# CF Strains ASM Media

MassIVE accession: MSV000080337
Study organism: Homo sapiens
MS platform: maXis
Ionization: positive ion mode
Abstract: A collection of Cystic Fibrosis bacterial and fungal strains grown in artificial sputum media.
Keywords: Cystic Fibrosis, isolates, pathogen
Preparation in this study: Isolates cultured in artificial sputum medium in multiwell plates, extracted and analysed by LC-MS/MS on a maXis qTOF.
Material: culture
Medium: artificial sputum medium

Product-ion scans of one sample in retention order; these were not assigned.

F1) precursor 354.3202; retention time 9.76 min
data = [(80.0497, 107), (86.1003, 129), (87.1029, 129), (98.9811, 120), (111.0960, 107), (113.0256, 127), (125.0020, 250), (161.1308, 105), (169.1411, 123), (172.0776, 160), (181.0764, 75), (183.8070, 169), (184.0727, 999), (185.0704, 110), (186.0751, 129), (264.2679, 464), (265.2707, 112), (268.1633, 164)]

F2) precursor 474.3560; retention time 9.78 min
data = [(87.0509, 171), (137.0670, 134), (165.1116, 114), (184.1386, 112), (184.8838, 122), (232.8924, 112), (249.0635, 222), (251.1093, 240), (291.1487, 108), (299.2634, 151), (305.1267, 480), (361.1908, 258), (362.1948, 391), (362.2264, 273), (471.3283, 114), (472.3354, 140), (472.3828, 116), (474.3518, 999)]

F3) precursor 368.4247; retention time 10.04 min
data = [(109.1041, 95), (140.0270, 62), (162.9046, 84), (165.9737, 122), (175.8664, 69), (176.0589, 71), (184.0758, 52), (185.0679, 90), (188.0681, 116), (189.1109, 95), (227.1586, 112), (228.1904, 64), (229.1703, 82), (300.2825, 71), (324.3267, 64), (325.3288, 144), (366.2700, 67), (368.4258, 999)]

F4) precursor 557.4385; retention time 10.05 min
data = [(97.0995, 104), (123.1170, 99), (134.9990, 69), (141.0662, 69), (163.1532, 87), (165.0886, 67), (177.9762, 84), (219.1765, 70), (243.2124, 95), (251.0401, 74), (253.1357, 92), (311.3116, 92), (363.1731, 95), (432.2347, 78), (437.2000, 67), (457.2734, 101), (555.1154, 81), (557.4371, 999)]

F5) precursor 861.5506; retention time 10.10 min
data = [(415.1745, 757), (416.1782, 209), (471.2369, 853), (472.2426, 405), (527.3004, 999), (528.2996, 486), (563.2271, 412), (564.2343, 143), (581.2371, 304), (582.2426, 283), (583.3671, 138), (619.2866, 117), (637.3011, 240), (675.3549, 189), (731.4115, 268), (732.4119, 135), (787.4634, 153), (861.5452, 133)]

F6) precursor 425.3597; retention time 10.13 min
data = [(90.9969, 57), (107.0993, 82), (109.0957, 70), (110.1050, 57), (144.1378, 91), (145.1084, 71), (159.0207, 81), (169.0402, 70), (201.1607, 57), (207.2193, 99), (213.2430, 94), (252.2320, 57), (273.2555, 56), (324.3200, 78), (423.1983, 72), (423.2559, 76), (423.3116, 78), (425.3583, 999)]

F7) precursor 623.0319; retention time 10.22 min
data = [(245.9348, 122), (247.9315, 81), (289.9371, 86), (311.9465, 82), (336.9558, 88), (351.9588, 136), (352.9438, 114), (393.9674, 220), (411.9836, 86), (413.9784, 172), (415.9727, 162), (455.9862, 367), (475.9940, 237), (477.9906, 426), (540.0082, 999), (541.0107, 157), (558.0153, 322), (623.0295, 973)]

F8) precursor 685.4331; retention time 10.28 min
data = [(117.0894, 208), (133.0842, 292), (150.0976, 224), (175.1287, 282), (215.1635, 227), (240.1467, 214), (242.1129, 240), (262.1405, 295), (264.2699, 237), (308.1468, 999), (311.1079, 217), (322.1969, 221), (345.1627, 214), (516.3269, 344), (628.4532, 363), (645.4283, 217), (682.4467, 318), (685.4344, 765)]

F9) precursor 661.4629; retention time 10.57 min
data = [(102.0984, 164), (112.1103, 182), (115.0358, 164), (250.2502, 142), (264.2718, 202), (308.3061, 139), (314.2612, 142), (451.3911, 147), (478.2032, 142), (513.4398, 152), (515.4597, 149), (523.4652, 149), (553.3746, 157), (555.4246, 170), (607.3818, 200), (646.5302, 159), (659.4758, 154), (661.4615, 999)]

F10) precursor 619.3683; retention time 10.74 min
data = [(186.9628, 180), (268.9190, 176), (269.9337, 178), (278.2399, 134), (287.9455, 148), (331.9547, 146), (353.9526, 166), (393.9738, 272), (413.9946, 164), (435.9706, 140), (447.1440, 146), (447.2743, 136), (455.9924, 201), (477.9843, 434), (540.0063, 999), (558.0202, 235), (616.5615, 182), (619.3640, 460)]

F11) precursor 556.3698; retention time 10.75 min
data = [(89.0571, 823), (98.0931, 837), (124.0916, 891), (156.1063, 756), (177.1127, 999), (184.8920, 823), (188.9741, 688), (257.2480, 769), (285.0150, 850), (297.2381, 918), (300.0619, 688), (339.1709, 729), (356.0738, 837), (408.1674, 688), (471.3640, 837), (487.0156, 702), (487.3271, 783), (507.3771, 756)]

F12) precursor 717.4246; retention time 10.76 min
data = [(184.0711, 607), (247.2436, 205), (264.2691, 520), (265.2742, 199), (481.2511, 199), (497.2776, 205), (519.4927, 239), (575.5049, 377), (576.5129, 231), (605.5502, 271), (606.5474, 250), (669.4054, 999), (670.4062, 303), (671.4099, 341), (702.4019, 546), (703.4071, 299), (715.5282, 201), (717.4286, 328)]

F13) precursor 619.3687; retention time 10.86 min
data = [(137.1371, 163), (219.1384, 161), (246.9188, 170), (247.9319, 241), (287.9458, 201), (351.9563, 253), (393.9695, 394), (413.9791, 331), (415.9634, 198), (455.9913, 191), (475.9944, 236), (477.9937, 253), (511.2715, 163), (540.0062, 999), (558.0222, 298), (616.5770, 187), (617.5064, 172), (619.3669, 730)]

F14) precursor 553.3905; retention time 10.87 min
data = [(154.0840, 98), (217.1128, 100), (253.1044, 85), (282.3203, 88), (294.2132, 84), (296.2523, 85), (298.3430, 134), (313.1814, 999), (314.1912, 190), (315.0515, 84), (315.1848, 129), (471.3085, 87), (550.6353, 526), (551.3586, 98), (551.5247, 97), (551.6332, 321), (551.7322, 88), (553.3968, 536)]

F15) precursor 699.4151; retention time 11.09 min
data = [(115.0742, 195), (117.0960, 211), (139.0736, 182), (173.1484, 191), (184.0711, 474), (196.1430, 214), (203.0854, 227), (210.8839, 224), (264.2700, 311), (267.1844, 191), (309.0326, 201), (371.2360, 237), (590.3627, 250), (605.5522, 224), (613.3504, 195), (679.5995, 191), (696.5699, 217), (699.4168, 999)]

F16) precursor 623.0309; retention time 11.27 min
data = [(123.9963, 221), (287.9565, 182), (331.9479, 202), (341.3669, 161), (351.9598, 161), (393.9651, 198), (395.9628, 167), (455.1910, 208), (455.9873, 242), (457.9777, 206), (475.9896, 402), (477.9809, 586), (478.9808, 167), (540.0032, 782), (558.0157, 545), (619.3715, 204), (621.4048, 190), (623.0292, 999)]

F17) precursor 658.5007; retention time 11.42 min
data = [(97.1055, 152), (124.0873, 114), (144.0808, 125), (213.1215, 169), (218.9208, 218), (225.0686, 135), (248.2044, 150), (282.2769, 144), (283.2580, 135), (339.2080, 127), (354.9723, 146), (435.2617, 114), (525.4690, 118), (546.3757, 243), (588.5457, 118), (626.5958, 127), (655.9921, 139), (658.5075, 999)]

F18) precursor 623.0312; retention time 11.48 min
data = [(248.9184, 199), (274.9304, 194), (311.3218, 199), (413.9796, 205), (455.9843, 350), (475.9891, 310), (477.9829, 398), (478.0222, 197), (495.2660, 396), (496.2773, 251), (540.0033, 897), (541.0031, 318), (551.3277, 436), (558.0103, 296), (607.3809, 323), (619.4304, 218), (621.4113, 223), (623.0325, 999)]

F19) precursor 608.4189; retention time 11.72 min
data = [(83.0673, 68), (87.0428, 85), (190.8999, 70), (191.1032, 75), (203.1277, 95), (226.8797, 69), (337.0471, 77), (349.1977, 68), (511.7428, 77), (574.4597, 73), (577.6324, 81), (603.4212, 75), (605.5002, 81), (605.5717, 69), (605.6229, 68), (606.5455, 79), (606.5994, 70), (608.4180, 999)]

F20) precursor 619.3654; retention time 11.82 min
data = [(99.0088, 260), (123.0772, 234), (291.2165, 270), (393.9716, 444), (413.9839, 379), (455.9903, 375), (457.9863, 328), (475.9902, 379), (477.5425, 238), (477.9944, 732), (531.4681, 296), (540.0065, 898), (541.0080, 361), (558.0139, 263), (568.0317, 238), (617.4182, 238), (617.6041, 238), (619.3649, 999)]

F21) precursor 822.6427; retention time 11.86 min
data = [(117.0895, 111), (157.1238, 102), (184.0700, 113), (253.0662, 113), (264.2680, 117), (307.1902, 98), (323.1148, 102), (378.2663, 129), (389.2199, 123), (429.2931, 104), (435.1574, 133), (489.3125, 123), (502.6776, 142), (628.5989, 115), (643.5364, 127), (738.5806, 110), (818.4276, 104), (822.6398, 999)]

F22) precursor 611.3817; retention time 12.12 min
data = [(87.0446, 269), (162.0630, 108), (162.9169, 143), (177.1203, 119), (200.1214, 143), (216.9159, 115), (223.1551, 119), (250.1617, 132), (255.2333, 145), (300.1819, 150), (323.1857, 147), (367.1674, 115), (393.0799, 121), (418.9232, 111), (479.2704, 139), (574.3256, 115), (609.3406, 694), (609.4155, 999)]

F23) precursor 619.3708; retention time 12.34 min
data = [(95.0865, 161), (184.1735, 151), (289.1135, 156), (316.9624, 169), (331.9534, 447), (333.9532, 154), (373.9647, 189), (380.3061, 172), (391.1671, 161), (461.2205, 164), (477.9879, 189), (495.9786, 161), (520.0184, 159), (527.3456, 154), (540.0015, 679), (558.0160, 346), (573.3580, 204), (619.3662, 999)]

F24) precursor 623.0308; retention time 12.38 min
data = [(125.9897, 174), (171.9496, 204), (182.1021, 180), (193.0895, 186), (207.9838, 192), (250.9201, 207), (289.9463, 192), (331.9534, 210), (334.0392, 174), (359.1370, 186), (395.9663, 174), (475.9892, 207), (477.9844, 341), (495.9407, 189), (540.0084, 636), (619.3593, 177), (621.4207, 231), (623.0316, 999)]

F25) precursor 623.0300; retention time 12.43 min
data = [(87.0452, 258), (97.0640, 194), (258.9240, 214), (293.0031, 191), (373.9633, 455), (391.9692, 203), (393.9708, 249), (395.9740, 194), (455.2524, 217), (475.9972, 353), (477.9882, 258), (540.0054, 999), (558.0318, 252), (587.3466, 287), (620.3778, 261), (621.3767, 261), (621.4939, 214), (623.0284, 978)]

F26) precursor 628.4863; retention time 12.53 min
data = [(87.0471, 100), (158.9654, 72), (216.0416, 87), (284.8067, 90), (311.0646, 75), (311.2937, 75), (315.2272, 88), (392.9817, 77), (408.4763, 79), (418.9765, 87), (421.1317, 77), (471.8254, 69), (559.0184, 101), (560.5023, 999), (560.5605, 170), (561.4399, 78), (561.5035, 300), (562.5062, 228)]

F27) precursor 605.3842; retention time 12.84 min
data = [(199.0911, 132), (203.1392, 141), (207.0993, 207), (254.1489, 111), (332.9615, 127), (475.3010, 111), (486.1957, 114), (529.4905, 143), (537.2582, 127), (537.3950, 999), (538.4000, 243), (547.5217, 120), (560.9760, 111), (586.5436, 145), (603.2752, 139), (603.3077, 116), (603.4018, 420), (603.4589, 111)]

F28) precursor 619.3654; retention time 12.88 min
data = [(206.0592, 267), (225.1942, 205), (269.9447, 256), (311.9502, 274), (330.9875, 234), (333.2044, 223), (351.9560, 274), (411.9793, 220), (413.9729, 285), (475.9910, 267), (537.4084, 267), (540.0079, 699), (541.0151, 260), (558.0198, 450), (560.4986, 615), (561.5126, 238), (617.3986, 223), (619.3688, 999)]

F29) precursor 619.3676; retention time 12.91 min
data = [(248.9782, 222), (269.9272, 208), (270.0219, 226), (279.9667, 222), (290.0102, 268), (402.4765, 215), (415.7362, 230), (415.9778, 258), (466.9979, 254), (476.0136, 311), (477.9840, 438), (537.3954, 265), (540.0000, 999), (558.0203, 543), (605.6062, 226), (616.5876, 441), (617.4417, 265), (619.3701, 851)]

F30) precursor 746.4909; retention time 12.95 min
data = [(84.0612, 98), (87.0537, 240), (258.1604, 86), (439.2302, 86), (495.2678, 267), (551.3268, 774), (552.3277, 294), (591.5265, 80), (604.5370, 87), (607.3889, 999), (608.3879, 314), (658.4161, 88), (663.4505, 609), (664.4559, 275), (665.4565, 162), (665.5046, 107), (685.4359, 157), (686.4453, 150)]

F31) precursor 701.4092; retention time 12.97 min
data = [(50.0161, 98), (87.0453, 133), (101.0945, 92), (184.0709, 205), (233.1747, 84), (283.2658, 100), (372.2438, 96), (424.2625, 111), (540.3771, 82), (606.5751, 92), (649.4229, 94), (663.4760, 125), (664.4799, 90), (685.4431, 115), (686.4390, 88), (698.4299, 100), (698.4850, 125), (701.4085, 999)]

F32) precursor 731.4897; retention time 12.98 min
data = [(203.1293, 46), (648.4266, 51), (685.4343, 103), (686.4378, 999), (687.4394, 859), (688.4482, 232), (689.4442, 106)]

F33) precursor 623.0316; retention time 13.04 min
data = [(212.1041, 208), (256.2673, 227), (259.9559, 227), (264.2682, 487), (287.9474, 186), (291.9467, 189), (312.0068, 199), (353.9842, 189), (393.9770, 189), (455.9836, 211), (475.9936, 211), (477.9940, 576), (478.9941, 208), (540.0101, 999), (577.3182, 189), (596.9162, 237), (620.3716, 426), (623.0324, 813)]

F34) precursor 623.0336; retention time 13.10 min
data = [(143.1041, 175), (216.9205, 284), (247.9382, 170), (250.1561, 170), (265.2710, 223), (269.9308, 194), (301.8105, 167), (393.9702, 273), (413.9810, 315), (418.0583, 254), (455.9929, 246), (477.9921, 244), (540.0048, 756), (541.0190, 172), (541.0897, 178), (558.0185, 451), (620.3659, 273), (623.0277, 999)]

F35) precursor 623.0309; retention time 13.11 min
data = [(90.9780, 176), (204.9829, 167), (250.9804, 140), (264.2697, 387), (300.9925, 136), (306.2956, 138), (393.9674, 174), (413.9781, 165), (455.9904, 197), (457.9819, 219), (476.0037, 140), (540.0073, 768), (541.0141, 142), (558.0147, 230), (619.3561, 188), (620.4515, 145), (621.3751, 233), (623.0325, 999)]

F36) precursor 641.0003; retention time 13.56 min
data = [(230.8976, 680), (278.9332, 527), (358.8172, 494), (371.9255, 549), (381.9247, 999), (444.2440, 615), (477.2993, 494), (479.9738, 516), (480.9237, 626), (481.4426, 670), (502.7621, 582), (526.3068, 823), (548.7593, 516), (566.7296, 560), (570.1229, 889), (602.0324, 692), (619.8161, 527), (638.7697, 736)]

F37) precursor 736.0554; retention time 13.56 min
data = [(218.9175, 76), (294.0048, 97), (498.4968, 83), (518.3837, 127), (531.0969, 76), (533.5231, 82), (543.0976, 82), (557.6144, 86), (566.3747, 82), (613.4977, 92), (622.0268, 77), (631.6954, 74), (644.0107, 999), (644.1465, 100), (645.0103, 195), (647.0356, 86), (647.7993, 77), (721.4531, 80)]

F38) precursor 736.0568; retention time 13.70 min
data = [(112.9897, 123), (115.0358, 157), (312.1749, 123), (344.9280, 128), (350.9198, 152), (377.0321, 135), (409.9201, 123), (450.8463, 135), (464.8353, 168), (474.1819, 176), (514.0704, 123), (524.2658, 148), (540.0134, 135), (556.0945, 168), (578.7606, 130), (622.0369, 214), (644.0085, 999), (645.0160, 534)]

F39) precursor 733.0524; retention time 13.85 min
data = [(115.0345, 194), (116.0400, 106), (130.0857, 83), (134.9898, 76), (364.9469, 76), (377.1768, 76), (379.1830, 89), (397.0366, 70), (401.2570, 89), (448.5068, 80), (484.8507, 69), (497.8313, 77), (501.5550, 88), (503.9841, 81), (622.0234, 77), (642.8557, 85), (644.0110, 999), (645.0095, 307)]

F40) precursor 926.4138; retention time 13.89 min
data = [(405.9333, 74), (610.3898, 76), (622.0150, 62), (644.0112, 54), (659.8864, 93), (750.1157, 57), (777.2405, 67), (800.6863, 54), (801.4502, 82), (816.8153, 54), (817.7393, 53), (831.7057, 63), (922.0126, 999), (922.1164, 269), (922.2269, 53), (923.0122, 765), (924.0130, 180), (924.1783, 56)]
